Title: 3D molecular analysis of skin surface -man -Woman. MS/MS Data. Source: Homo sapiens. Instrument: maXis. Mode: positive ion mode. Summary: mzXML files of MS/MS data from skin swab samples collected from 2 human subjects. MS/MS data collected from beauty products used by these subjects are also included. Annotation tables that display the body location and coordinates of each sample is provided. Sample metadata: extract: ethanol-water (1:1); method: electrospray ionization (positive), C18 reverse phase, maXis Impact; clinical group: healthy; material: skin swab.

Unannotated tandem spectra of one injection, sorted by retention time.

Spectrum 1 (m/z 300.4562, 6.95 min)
145.1598, int 100
257.1091, int 92
99.1307, int 81
77.9334, int 72
244.2224, int 72
298.3309, int 70
250.3031, int 36
221.0971, int 19

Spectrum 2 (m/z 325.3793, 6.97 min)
136.8481, int 100
253.2124, int 77
91.1066, int 70
95.1338, int 68
196.2291, int 68
294.3304, int 68
99.0340, int 67
321.0735, int 58
323.3492, int 53
201.1186, int 35
237.8643, int 32

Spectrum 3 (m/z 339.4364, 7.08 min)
218.1500, int 100
224.2297, int 100
223.1640, int 88
199.1257, int 79
278.1374, int 74
273.2335, int 72
279.3019, int 72
337.4036, int 72
300.3170, int 70
172.0925, int 67
297.3170, int 61
337.2799, int 60
120.8643, int 58
294.7487, int 54
184.1905, int 53
281.7137, int 53
274.1686, int 51
219.1388, int 47

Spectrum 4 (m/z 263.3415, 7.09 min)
261.2577, int 100
220.2451, int 49
243.2493, int 41
261.2321, int 33
224.2178, int 29
131.0658, int 26

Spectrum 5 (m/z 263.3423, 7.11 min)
261.2568, int 100
163.1895, int 28
170.0198, int 28
205.1531, int 26
221.1608, int 24
225.2283, int 22
222.1178, int 8

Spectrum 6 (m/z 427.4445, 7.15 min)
340.2344, int 100
406.4192, int 90
148.1919, int 80
260.3245, int 75
207.2047, int 74
385.3657, int 74
227.2427, int 72
228.2459, int 72
319.3463, int 72
243.1426, int 69
121.1593, int 67
325.8486, int 67
425.4932, int 67
189.0425, int 61
292.3433, int 61
175.8322, int 59
386.4135, int 59
247.1436, int 56

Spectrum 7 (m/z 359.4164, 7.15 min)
152.1232, int 100
357.4115, int 100
311.0465, int 97
288.7338, int 95
218.9404, int 93
263.2548, int 88
306.2249, int 88
167.1873, int 82
231.2566, int 82
165.0020, int 77
167.1282, int 68
333.9567, int 68
197.1732, int 67
317.3613, int 67
320.3679, int 67
284.8678, int 58
259.2659, int 54
317.3258, int 51

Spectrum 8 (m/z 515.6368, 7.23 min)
131.1286, int 100
238.1157, int 91
232.2405, int 88
513.5521, int 86
360.3383, int 84
314.3219, int 77
172.0806, int 75
287.2906, int 74
481.5287, int 74
513.6088, int 74
463.5105, int 72
401.4060, int 68
471.4973, int 68
496.5675, int 67
293.3232, int 65
199.2292, int 63
285.8587, int 61
495.4683, int 60

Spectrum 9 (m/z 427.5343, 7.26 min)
362.3588, int 100
365.4492, int 100
381.3975, int 100
302.2461, int 95
315.1485, int 91
425.4860, int 88
245.2604, int 84
408.4747, int 84
369.4244, int 81
95.0965, int 72
373.4288, int 72
307.3398, int 63
245.0579, int 56
396.8454, int 47
340.1932, int 42
411.5051, int 35
325.2159, int 33
371.1095, int 33

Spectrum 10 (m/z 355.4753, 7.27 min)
140.0916, int 100
240.2695, int 100
246.0270, int 96
329.2848, int 93
279.1230, int 88
326.0421, int 82
336.3002, int 80
101.1220, int 79
243.2779, int 79
259.8279, int 73
172.0899, int 71
276.0884, int 62

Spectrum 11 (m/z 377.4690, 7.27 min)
304.3784, int 100
377.4663, int 89
207.0787, int 78
375.4194, int 75
336.4061, int 73
309.1337, int 67
273.2777, int 64
357.0261, int 64
244.2911, int 62
305.1847, int 62
355.7335, int 62
212.9574, int 55
263.0108, int 55
315.2567, int 51
369.4384, int 27
374.2171, int 25
314.8416, int 9

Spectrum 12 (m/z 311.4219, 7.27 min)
108.0482, int 100
98.0413, int 95
95.0898, int 85
109.0810, int 85
269.7682, int 83
309.3623, int 78
304.0417, int 65
217.1872, int 10

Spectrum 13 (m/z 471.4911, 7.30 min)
143.0913, int 100
305.3783, int 79
131.1342, int 71
469.9066, int 67
209.2597, int 65
77.9911, int 59
288.9789, int 59
468.9288, int 57
469.8612, int 53
378.6563, int 51
469.7599, int 48
451.7743, int 43
229.0174, int 41
455.7776, int 35
401.1511, int 31
368.7277, int 29
469.7944, int 29

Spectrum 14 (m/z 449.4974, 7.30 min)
369.6756, int 100
370.6711, int 30
221.7906, int 14
317.3921, int 14
359.6554, int 14
379.6797, int 14
320.9772, int 13
369.7567, int 10
447.7159, int 10
276.3447, int 9
430.7740, int 9
370.0860, int 8
431.7663, int 8
242.2048, int 8
447.7673, int 8
275.8320, int 7
315.3136, int 6
370.2698, int 6

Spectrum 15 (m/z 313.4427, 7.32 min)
131.9289, int 100
264.1549, int 93
218.8945, int 78
177.2296, int 66
220.0775, int 31
140.8272, int 25
91.0983, int 22
220.7543, int 15

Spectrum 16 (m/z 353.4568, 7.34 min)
338.6884, int 100
188.9155, int 34
332.8514, int 28
292.9963, int 26
341.8352, int 26
331.0270, int 25
105.1393, int 24
350.6700, int 19
332.6517, int 19
336.3839, int 19
348.2956, int 18
160.2096, int 17
320.1966, int 17
321.7981, int 15
322.1124, int 12
321.9731, int 5

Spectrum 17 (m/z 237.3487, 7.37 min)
101.0646, int 100
235.2825, int 71
111.1399, int 67
156.1258, int 61
199.1267, int 58
107.1376, int 49
135.1149, int 22

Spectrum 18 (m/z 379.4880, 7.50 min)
377.6568, int 100
377.6870, int 96
341.0597, int 72
171.1639, int 63
241.0423, int 63
377.1708, int 59
131.9779, int 56
158.1436, int 55
289.8570, int 55
261.2098, int 48
292.0139, int 44
104.0613, int 41
213.2364, int 38
348.3781, int 37

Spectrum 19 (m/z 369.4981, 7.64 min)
200.1376, int 100
117.1299, int 90
272.7101, int 90
285.1477, int 88
171.0139, int 80
355.9804, int 80
285.0536, int 78
295.8772, int 72
195.0960, int 66
261.2763, int 62
141.0465, int 60
316.2471, int 58
157.9175, int 56
279.0870, int 54
216.2040, int 40
263.1230, int 32
366.9156, int 26
142.8915, int 10

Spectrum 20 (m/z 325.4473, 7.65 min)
286.3028, int 100
209.2145, int 52
164.9650, int 44
285.2937, int 43
316.2082, int 43
197.1474, int 34
210.2493, int 19
311.9051, int 14
312.0809, int 9

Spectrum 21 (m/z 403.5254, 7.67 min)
303.2687, int 100
320.3722, int 86
287.2919, int 75
319.3791, int 75
303.3693, int 71
133.1432, int 69
201.1609, int 61
333.2670, int 61
201.9776, int 59
186.0572, int 51
384.9377, int 47
321.2313, int 45
314.2284, int 10

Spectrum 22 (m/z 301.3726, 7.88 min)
178.7820, int 100
229.0983, int 93
288.2651, int 74
184.9821, int 70
159.1920, int 51
259.2892, int 44
180.8370, int 37
277.2848, int 23
299.3210, int 21

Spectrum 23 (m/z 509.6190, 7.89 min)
507.5768, int 100
202.2361, int 52
507.6850, int 52
409.1708, int 51
507.6169, int 51
338.9232, int 45
131.1311, int 45
263.2978, int 42
467.4097, int 42
265.2974, int 41
434.4871, int 38
239.1564, int 37
371.3389, int 37
483.4879, int 37
495.5930, int 37
319.8353, int 36
493.6587, int 35
506.6690, int 35

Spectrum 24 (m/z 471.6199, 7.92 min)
272.0775, int 100
271.0607, int 86
286.2222, int 82
385.4248, int 80
419.4100, int 80
196.9699, int 76
271.1197, int 76
223.2176, int 75
323.3703, int 73
386.4453, int 73
185.2070, int 71
195.1947, int 71
343.7898, int 71
291.2273, int 69
265.2724, int 67
444.8980, int 67
188.1056, int 57
465.0535, int 55

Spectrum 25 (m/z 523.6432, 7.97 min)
521.4766, int 100
481.4567, int 24
142.9727, int 21
118.1111, int 19
123.1134, int 19
297.3274, int 19
223.2226, int 19
464.7537, int 18
442.0849, int 18
209.1391, int 17
212.1481, int 17
376.3047, int 17
421.2114, int 17
211.1440, int 16
238.2195, int 16
245.7447, int 15
251.7234, int 15
450.3747, int 15

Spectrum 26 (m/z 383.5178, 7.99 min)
381.3843, int 100
338.4120, int 55
343.2654, int 26
341.2525, int 25
359.2720, int 19
273.1640, int 18
167.0582, int 17
327.2991, int 17
155.0518, int 16
128.0136, int 16
363.3838, int 16
173.1677, int 15
339.2912, int 14
342.2594, int 14
160.1152, int 12
254.3098, int 12
145.0324, int 11
337.9363, int 11

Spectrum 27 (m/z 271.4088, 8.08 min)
101.1037, int 100
117.1178, int 93
167.2084, int 82
269.3336, int 82
149.1973, int 80
198.8368, int 80
117.1490, int 68
267.1042, int 68
103.1177, int 65
231.2743, int 60
269.2226, int 58
253.3166, int 57
88.1041, int 48
152.0036, int 48
125.1489, int 45
129.1524, int 45
150.0104, int 43
95.1262, int 37

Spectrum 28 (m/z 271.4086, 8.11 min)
117.1484, int 100
269.2808, int 98
190.0841, int 94
135.0633, int 92
101.1012, int 79
192.0770, int 73
100.0055, int 71
145.1800, int 65
157.0382, int 65
187.2166, int 31

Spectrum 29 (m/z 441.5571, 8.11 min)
381.4625, int 100
273.2339, int 77
95.1268, int 61
308.1759, int 58
394.3719, int 57
289.0505, int 56
130.0795, int 53
439.4908, int 51
259.2742, int 49
157.1704, int 48
359.4107, int 48
181.9334, int 47
339.3763, int 45
195.1163, int 44
221.2312, int 44
387.4034, int 43
289.3442, int 40
302.3377, int 40

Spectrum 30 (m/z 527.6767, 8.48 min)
524.6136, int 100
192.1322, int 84
333.3278, int 75
297.3632, int 70
526.1153, int 68
327.3843, int 63
525.1282, int 62
525.5519, int 62
525.6442, int 62
488.8488, int 51
504.2153, int 51
525.4982, int 51
342.2198, int 50
414.4276, int 50
464.4138, int 50
119.1461, int 49
245.2534, int 49
371.4293, int 46

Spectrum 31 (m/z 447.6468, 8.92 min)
445.8549, int 100
315.3388, int 96
231.7546, int 95
381.7006, int 85
445.7603, int 80
445.6888, int 75
445.7962, int 75
341.2666, int 69
371.7485, int 69
313.2536, int 67
403.6941, int 65
441.1815, int 65
194.0021, int 64
242.2572, int 62
306.8666, int 62
135.1406, int 58

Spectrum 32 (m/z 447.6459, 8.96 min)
386.1259, int 100
271.2569, int 90
235.2301, int 88
315.3228, int 87
445.6801, int 87
381.7228, int 85
237.8111, int 83
430.7900, int 79
152.1816, int 71
227.1784, int 65
381.7070, int 65
311.9944, int 63
381.6974, int 56
108.9660, int 52
310.3158, int 44
338.1374, int 38
315.0577, int 31
258.0123, int 29

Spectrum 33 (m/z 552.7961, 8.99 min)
552.7894, int 100
534.7793, int 86
550.9330, int 84
410.4142, int 74
282.0950, int 70
351.1091, int 68
155.1490, int 63
280.8462, int 63
265.1487, int 61
359.2145, int 61
551.2760, int 58
295.2963, int 57
432.7949, int 56
531.5990, int 56
243.2521, int 52
218.2287, int 51
538.7633, int 51
550.7183, int 48

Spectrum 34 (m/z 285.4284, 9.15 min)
257.2460, int 100
149.1338, int 36
206.0207, int 32
265.1426, int 31
103.0802, int 30
219.2115, int 28
257.0502, int 26
121.1243, int 25
132.1059, int 24
257.2800, int 23
258.2512, int 22
135.0009, int 19
220.2114, int 17
242.1513, int 17

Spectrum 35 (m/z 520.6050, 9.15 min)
135.0032, int 100
477.3268, int 82
315.0020, int 79
382.3002, int 78
517.3825, int 78
352.8965, int 76
199.1699, int 75
136.0873, int 74
518.3677, int 72
517.8873, int 68
394.8710, int 67
505.4590, int 67
214.9402, int 65
228.2018, int 65
164.9091, int 61
205.1192, int 61
480.4881, int 61
518.9792, int 57

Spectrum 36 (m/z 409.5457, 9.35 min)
271.1100, int 100
135.0691, int 65
347.4036, int 65
174.9893, int 60
389.0855, int 51
243.1594, int 49
272.1131, int 47
327.2643, int 46
217.0256, int 44
325.3768, int 44
407.4142, int 44
371.3397, int 42
407.2374, int 40
407.4945, int 40
163.9865, int 38
297.0944, int 35
300.7557, int 25
315.1478, int 19

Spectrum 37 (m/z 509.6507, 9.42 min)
507.5851, int 100
508.0507, int 51
135.0628, int 45
177.2130, int 44
379.8213, int 44
504.6693, int 43
381.4716, int 42
383.1800, int 41
347.1291, int 38
265.2622, int 37
463.4475, int 35
507.4587, int 35
271.1126, int 34
421.4242, int 33
507.7149, int 33
203.1631, int 32
309.0964, int 32
243.2059, int 31

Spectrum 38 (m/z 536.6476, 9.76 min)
534.8684, int 100
522.9901, int 55
459.3941, int 42
315.3130, int 37
359.3639, int 37
135.1342, int 34
333.3018, int 31
534.9484, int 31
495.8195, int 30
298.1959, int 28
227.1751, int 27
533.9335, int 26
477.4157, int 24
416.2732, int 24
513.8446, int 24
467.4121, int 22
383.1776, int 21
452.2241, int 21

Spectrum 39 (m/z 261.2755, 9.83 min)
126.9954, int 100
233.1934, int 89
258.0385, int 77
212.9797, int 34

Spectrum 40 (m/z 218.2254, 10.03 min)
111.8600, int 100
127.1491, int 89
180.8338, int 89
216.2357, int 64

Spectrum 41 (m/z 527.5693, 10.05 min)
525.6083, int 100
465.5092, int 95
143.0104, int 77
509.5483, int 75
268.0768, int 73
442.2708, int 73
463.3818, int 73
389.2848, int 57
481.1050, int 57
483.1065, int 48
478.6983, int 43
493.5828, int 41
279.2939, int 11

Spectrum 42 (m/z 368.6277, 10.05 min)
245.1840, int 100
315.3594, int 100
145.1317, int 92
209.2507, int 85
215.2760, int 79
133.0741, int 77
325.0892, int 54
343.3602, int 54
355.2367, int 52
103.1312, int 31

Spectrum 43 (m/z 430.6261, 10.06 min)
227.0758, int 100
327.2242, int 92
311.2343, int 89
395.1024, int 72
428.4756, int 70
314.1412, int 68
371.3542, int 60
410.6534, int 60
424.3412, int 53
133.1498, int 47
388.3351, int 45
428.4056, int 13

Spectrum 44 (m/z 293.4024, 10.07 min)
160.2096, int 100
172.1825, int 53
159.0412, int 43
140.1837, int 41
291.3133, int 38
227.0595, int 37
258.1262, int 5

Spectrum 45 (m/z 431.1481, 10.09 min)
227.1184, int 100
363.1955, int 42
159.0806, int 35
398.0297, int 31
160.0880, int 27
296.1527, int 26
130.8644, int 25
261.3292, int 25
228.1239, int 23
266.1586, int 23
429.3310, int 21
126.9414, int 19
364.2836, int 19
295.1550, int 18
429.5248, int 18
428.6878, int 17
295.1646, int 16
245.1015, int 11
